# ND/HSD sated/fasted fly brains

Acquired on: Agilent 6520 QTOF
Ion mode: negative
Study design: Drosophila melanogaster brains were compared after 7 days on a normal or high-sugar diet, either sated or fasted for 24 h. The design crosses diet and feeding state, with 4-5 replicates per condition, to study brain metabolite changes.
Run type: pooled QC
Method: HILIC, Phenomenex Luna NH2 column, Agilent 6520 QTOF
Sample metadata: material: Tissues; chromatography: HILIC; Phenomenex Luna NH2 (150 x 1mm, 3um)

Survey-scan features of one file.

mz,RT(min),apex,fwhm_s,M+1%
541.198,7.00,4.0e3,43,29
719.219,7.01,6.9e3,41,36
295.189,7.01,5.9e3,40,-
477.391,7.01,3.1e3,31,34
310.208,7.03,1.3e4,42,-
638.219,7.11,3.1e3,41,-
248.972,7.15,2.5e4,9,-
323.191,7.16,3.3e3,21,-
377.192,7.20,3.9e3,42,-
623.200,7.20,3.1e3,42,-
142.020,7.35,1.5e4,199,-
373.010,7.38,2.0e4,196,-
223.019,7.41,3.6e4,187,-
669.001,7.41,3.6e3,121,-
143.021,7.41,3.2e3,212,-
604.998,7.43,3.7e3,187,-
207.069,7.45,1.2e4,225,-
306.026,7.45,8.3e3,166,-
504.995,7.45,6.5e3,164,-
225.185,7.45,3.5e3,46,-
422.992,7.45,3.5e3,136,-
141.017,7.46,3.0e5,210,-
387.025,7.46,9.4e4,164,-
469.028,7.46,6.1e4,159,-
59.015,7.46,5.3e4,225,-
586.998,7.46,4.3e3,158,26
224.023,7.46,3.0e3,50,-
633.034,7.48,2.9e4,151,-
127.001,7.48,1.9e4,244,-
455.013,7.48,1.7e4,193,-
537.015,7.48,1.7e4,159,-
285.099,7.48,4.8e3,236,-
345.014,7.48,3.2e3,224,16
340.989,7.48,3.0e3,134,-
701.022,7.50,1.1e4,150,-
209.004,7.50,4.0e3,202,-
305.023,7.51,8.0e4,186,-
291.007,7.51,1.3e4,203,-
388.029,7.51,1.1e4,167,30
619.018,7.55,1.3e4,157,-
